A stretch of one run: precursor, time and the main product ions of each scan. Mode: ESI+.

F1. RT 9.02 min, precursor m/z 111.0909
M/Z = 83.050 88.002 89.002 89.049 97.009 98.004 98.913 101.065 106.018 108.044 109.018 111.091
abundance = 5 18 6 9 48 12 3 8 31 5 8 100

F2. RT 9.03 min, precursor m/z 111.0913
M/Z = 88.005 89.003 92.047 97.010 100.015 106.014 111.090
abundance = 17 11 11 45 12 49 100

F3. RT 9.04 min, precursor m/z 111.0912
M/Z = 78.999 88.005 89.002 97.009 98.004 98.998 104.885 106.015 111.093
abundance = 11 52 13 91 20 6 6 72 100

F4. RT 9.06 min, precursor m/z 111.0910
M/Z = 89.001 97.009 98.007 106.015 107.011 111.091
abundance = 4 66 7 21 4 100

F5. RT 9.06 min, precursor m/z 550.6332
M/Z = 80.947 85.102 90.979 107.963 138.903 254.157 296.342 298.347 299.353 309.324 326.207 492.988 545.613 548.559 550.631
abundance = 1 2 1 2 1 1 1 10 1 1 1 1 1 1 100

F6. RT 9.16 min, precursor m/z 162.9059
M/Z = 80.049 105.041 117.979 122.072 123.071 123.093 127.974 137.105 148.075
abundance = 54 60 52 40 46 75 48 37 100

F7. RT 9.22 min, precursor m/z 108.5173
M/Z = 99.509
abundance = 100

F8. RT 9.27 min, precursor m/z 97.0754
M/Z = 97.061 97.077
abundance = 18 100

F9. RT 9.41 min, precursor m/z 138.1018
M/Z = 80.947 96.067 96.897 100.106 109.077 121.067 122.086 138.102
abundance = 5 7 6 4 11 12 19 100

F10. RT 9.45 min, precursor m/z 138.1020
M/Z = 96.053 98.048 120.081 122.074 125.042 138.103
abundance = 6 6 7 9 7 100

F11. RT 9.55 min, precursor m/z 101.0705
M/Z = 100.079 101.071 101.105
abundance = 7 100 11

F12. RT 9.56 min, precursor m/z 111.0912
M/Z = 82.029 83.062 88.005 95.063 97.009 97.900 106.014 111.092
abundance = 5 11 6 8 24 4 19 100

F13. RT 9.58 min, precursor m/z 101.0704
M/Z = 97.998 101.070
abundance = 6 100

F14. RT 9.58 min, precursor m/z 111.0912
M/Z = 88.006 91.017 97.009 106.017 111.090
abundance = 15 14 7 7 100

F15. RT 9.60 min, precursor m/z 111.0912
M/Z = 95.059 96.069 97.011 98.006 106.014 111.091
abundance = 4 4 10 3 4 100

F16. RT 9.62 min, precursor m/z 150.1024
M/Z = 82.939 108.906 110.085 116.965 121.085 133.076 134.086 150.104
abundance = 8 9 8 9 9 6 10 100

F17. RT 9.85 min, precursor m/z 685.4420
M/Z = 81.030 82.945 87.100 117.079 180.120 186.125 190.906 216.920 226.953 273.193 332.190 344.853 381.379 389.259 451.204 480.907 495.240 516.026 609.409 665.457 667.608 685.440
abundance = 2 1 1 1 1 1 1 2 2 1 1 1 1 1 1 1 1 1 1 2 1 100

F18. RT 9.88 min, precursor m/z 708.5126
M/Z = 251.046 327.081 328.080 383.142 439.205 440.207 495.267 496.271 551.330 552.336 607.393 608.397 663.454 664.457 665.463 706.151 706.485 706.824 708.507
abundance = 12 31 5 15 39 11 68 22 16 6 26 10 100 41 10 15 11 10 9

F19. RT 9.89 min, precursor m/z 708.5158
M/Z = 147.118 251.045 327.078 328.078 383.141 439.203 440.210 495.267 496.271 497.268 551.328 552.334 607.396 608.399 663.456 664.460 665.461 706.151 706.479 708.516
abundance = 4 13 29 6 17 48 17 69 18 5 14 7 25 11 100 41 10 6 9 11

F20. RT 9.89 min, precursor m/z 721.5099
M/Z = 327.077 439.207 495.264 496.269 497.277 607.393 663.454 664.469 685.438 686.431
abundance = 10 9 20 8 5 8 14 4 100 20

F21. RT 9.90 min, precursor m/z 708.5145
M/Z = 327.078 383.140 439.206 440.204 495.267 496.272 551.332 607.392 608.394 663.456 664.461 665.464 706.153 706.484 706.822 708.515
abundance = 12 6 19 5 28 10 10 24 9 100 45 8 11 12 7 9

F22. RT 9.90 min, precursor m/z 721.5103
M/Z = 184.885 216.926 226.952 327.083 383.142 439.195 495.266 496.262 607.383 663.463 664.453 685.440 686.435 721.505
abundance = 4 5 6 5 5 7 15 6 5 8 5 100 24 8

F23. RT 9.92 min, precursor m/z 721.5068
M/Z = 175.132 200.952 216.920 226.955 243.943 301.135 302.213 316.849 352.899 366.910 383.153 440.196 495.274 591.379 663.446 664.467 684.280 685.440 686.435 687.486 719.495 721.511
abundance = 6 7 8 14 5 5 6 5 5 5 7 6 12 5 8 10 5 100 24 6 8 10

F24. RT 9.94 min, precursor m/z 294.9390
M/Z = 90.976 156.055 158.021 158.965 159.968 160.101 170.069 180.068 213.096 213.114 226.946 227.957 252.128 254.145 255.141 293.132
abundance = 100 8 8 83 7 7 4 9 6 7 9 8 6 15 8 5

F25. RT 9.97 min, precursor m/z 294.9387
M/Z = 90.977 91.979 97.099 129.046 145.079 158.964 159.965 169.102 177.162 206.198 208.906 210.117 226.111 226.954 235.134 253.143 254.130 265.105 265.156 266.163 271.037 293.160
abundance = 100 20 8 8 9 66 10 7 6 7 9 8 8 26 8 5 15 6 6 7 5 5

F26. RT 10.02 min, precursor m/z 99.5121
M/Z = 87.003 88.005 97.009 98.006
abundance = 5 37 100 7

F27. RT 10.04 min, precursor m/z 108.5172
M/Z = 77.998 82.995 84.963 86.007 87.005 95.011 96.009 97.008 98.014 105.013 106.016
abundance = 6 4 5 16 100 4 71 43 16 7 21

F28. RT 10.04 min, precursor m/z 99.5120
M/Z = 87.004 88.004 96.010 97.009 98.006
abundance = 11 28 18 100 20

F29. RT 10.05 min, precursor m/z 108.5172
M/Z = 77.998 86.006 87.003 88.002 95.012 96.009 97.008 98.013 105.015 106.014
abundance = 7 25 100 8 7 96 13 10 12 10

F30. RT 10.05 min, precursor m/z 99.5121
M/Z = 78.999 79.016 87.005 88.003 96.010 97.009 98.008
abundance = 8 7 52 60 44 100 6

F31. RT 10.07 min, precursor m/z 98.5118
M/Z = 77.998 86.005 87.004 90.947 96.009 97.009
abundance = 5 5 78 5 100 21

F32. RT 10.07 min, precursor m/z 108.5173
M/Z = 78.003 86.005 87.004 95.013 96.009 97.012 98.016 99.949 105.014
abundance = 5 22 100 6 99 4 7 7 16

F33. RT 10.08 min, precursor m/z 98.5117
M/Z = 77.999 87.004 90.947 96.009 97.009
abundance = 8 72 5 100 11

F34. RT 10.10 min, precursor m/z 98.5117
M/Z = 87.004 88.005 95.012 96.009 97.011
abundance = 97 6 5 100 7

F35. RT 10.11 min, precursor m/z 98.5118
M/Z = 78.000 87.004 90.947 96.009 97.009
abundance = 8 99 4 100 10

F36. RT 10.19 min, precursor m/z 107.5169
M/Z = 86.006 86.986 87.004 88.930 88.952 90.948 95.012 96.008 104.016 105.015
abundance = 82 15 100 8 4 10 74 97 8 31

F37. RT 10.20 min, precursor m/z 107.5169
M/Z = 79.002 86.007 87.006 88.026 88.929 89.941 90.954 95.011 95.105 95.988 96.009 100.945
abundance = 10 100 78 11 6 10 11 81 5 18 62 10

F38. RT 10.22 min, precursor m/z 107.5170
M/Z = 76.000 86.006 87.004 88.921 90.946 92.953 95.012 96.009 97.006 97.953 98.015 104.014 105.014
abundance = 12 77 100 6 5 8 66 74 8 8 23 13 12

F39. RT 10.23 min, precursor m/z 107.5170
M/Z = 77.001 86.006 87.004 88.929 90.945 91.947 95.012 96.009 98.070 104.007 105.015
abundance = 16 69 100 19 11 9 77 74 9 16 15

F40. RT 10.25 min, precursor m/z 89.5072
M/Z = 77.998 86.007 87.004
abundance = 5 4 100

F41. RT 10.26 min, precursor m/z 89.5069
M/Z = 77.999 87.004
abundance = 7 100

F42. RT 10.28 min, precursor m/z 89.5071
M/Z = 77.998 87.004
abundance = 7 100

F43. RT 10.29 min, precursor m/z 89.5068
M/Z = 77.999 86.006 87.004
abundance = 6 4 100

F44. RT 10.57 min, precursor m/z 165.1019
M/Z = 84.959 102.970 108.957 118.025 118.943 120.082 122.059 122.086 123.086 124.084 130.068 134.012 139.082 142.975 143.996 147.089 148.978 154.999 155.972 162.005 163.044 165.105
abundance = 41 21 11 8 11 10 15 56 11 33 11 13 15 21 30 11 11 12 9 15 15 100

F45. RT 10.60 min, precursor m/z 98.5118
M/Z = 77.998 81.936 86.007 87.004 87.985 88.004 90.945 93.008 94.998 96.009
abundance = 8 4 5 100 5 4 10 6 6 58

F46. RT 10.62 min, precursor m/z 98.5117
M/Z = 78.001 82.997 87.004 88.018 90.946 96.008 96.965
abundance = 23 8 100 10 14 93 5

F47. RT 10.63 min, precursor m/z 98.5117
M/Z = 74.937 86.006 87.004 88.923 90.945 96.010
abundance = 5 7 100 5 5 92

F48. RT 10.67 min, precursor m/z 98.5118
M/Z = 77.999 86.005 87.004 87.069 96.010
abundance = 35 14 100 4 56

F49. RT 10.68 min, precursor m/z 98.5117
M/Z = 77.998 86.928 87.003 96.009 97.006
abundance = 28 9 100 74 7

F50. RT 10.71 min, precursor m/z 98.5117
M/Z = 81.032 86.979 87.004 88.022 90.949 96.008 97.009
abundance = 5 7 63 9 6 100 15

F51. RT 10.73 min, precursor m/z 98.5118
M/Z = 77.983 77.999 82.997 86.983 87.004 95.012 96.010
abundance = 6 7 8 10 100 6 84

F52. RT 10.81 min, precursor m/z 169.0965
M/Z = 81.071 99.055 113.951 116.009 121.084 124.053 124.069 125.065 128.071 136.950 141.099 143.133 145.055 169.098
abundance = 11 11 11 9 11 11 17 10 12 10 15 14 11 100

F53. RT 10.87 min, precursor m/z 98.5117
M/Z = 78.000 80.992 87.004 90.952 96.009
abundance = 24 7 100 4 66

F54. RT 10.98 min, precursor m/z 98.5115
M/Z = 87.004 96.010 97.010
abundance = 100 88 13

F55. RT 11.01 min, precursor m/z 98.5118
M/Z = 76.999 78.003 81.935 87.005 95.012 96.009
abundance = 14 8 12 100 10 84

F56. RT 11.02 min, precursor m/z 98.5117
M/Z = 81.034 87.003 96.009
abundance = 9 100 79

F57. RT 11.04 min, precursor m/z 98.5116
M/Z = 86.883 87.003 87.067 94.929 94.984 96.009
abundance = 15 100 5 6 13 50

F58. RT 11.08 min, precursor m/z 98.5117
M/Z = 77.995 87.004 90.949 96.010 97.011
abundance = 11 100 18 61 8

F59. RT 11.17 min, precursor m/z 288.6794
M/Z = 86.097 110.071 111.075 116.069 138.065 161.110 178.134 223.156 251.148
abundance = 25 100 7 90 6 7 15 37 38

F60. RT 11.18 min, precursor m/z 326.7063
M/Z = 84.045 86.094 115.084 130.050 147.077 185.165 186.171 197.129 205.982 211.141 213.158 227.098 232.992 244.131 245.151 284.009 285.286 305.030 305.055 310.202 311.200 312.192
abundance = 8 36 9 9 10 25 7 19 9 11 13 19 9 100 7 9 7 13 8 14 7 7

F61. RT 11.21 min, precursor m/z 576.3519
M/Z = 86.092 110.067 116.069 138.067 145.074 178.135 183.134 183.149 211.143 212.149 223.155 224.160 230.143 251.153 257.180 326.196 327.205 392.026 439.272 461.308 495.320 576.353
abundance = 16 17 11 15 13 23 12 12 36 13 49 14 14 81 12 39 14 11 12 15 13 100

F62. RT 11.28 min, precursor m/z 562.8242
M/Z = 86.095 118.088 120.079 155.083 167.119 171.148 195.102 199.108 199.148 217.129 227.099 229.116 245.133 342.184 344.183 355.167 391.201 405.209 406.209 455.260 472.290 498.448
abundance = 23 36 24 21 27 100 20 23 54 36 31 26 41 41 86 32 27 42 22 39 31 22

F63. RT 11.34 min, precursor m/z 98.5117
M/Z = 86.005 87.005 90.937 96.008
abundance = 19 26 6 100

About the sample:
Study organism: Escherichia coli
Acquired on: maXis 4G
Preparation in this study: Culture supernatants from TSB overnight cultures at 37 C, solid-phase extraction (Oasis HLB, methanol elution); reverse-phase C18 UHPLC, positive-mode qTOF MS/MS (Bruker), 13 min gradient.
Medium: tryptic soy broth
Extract: solid-phase extraction, methanol eluate
Material: culture supernatant
Dataset: AMG Bloom Attack
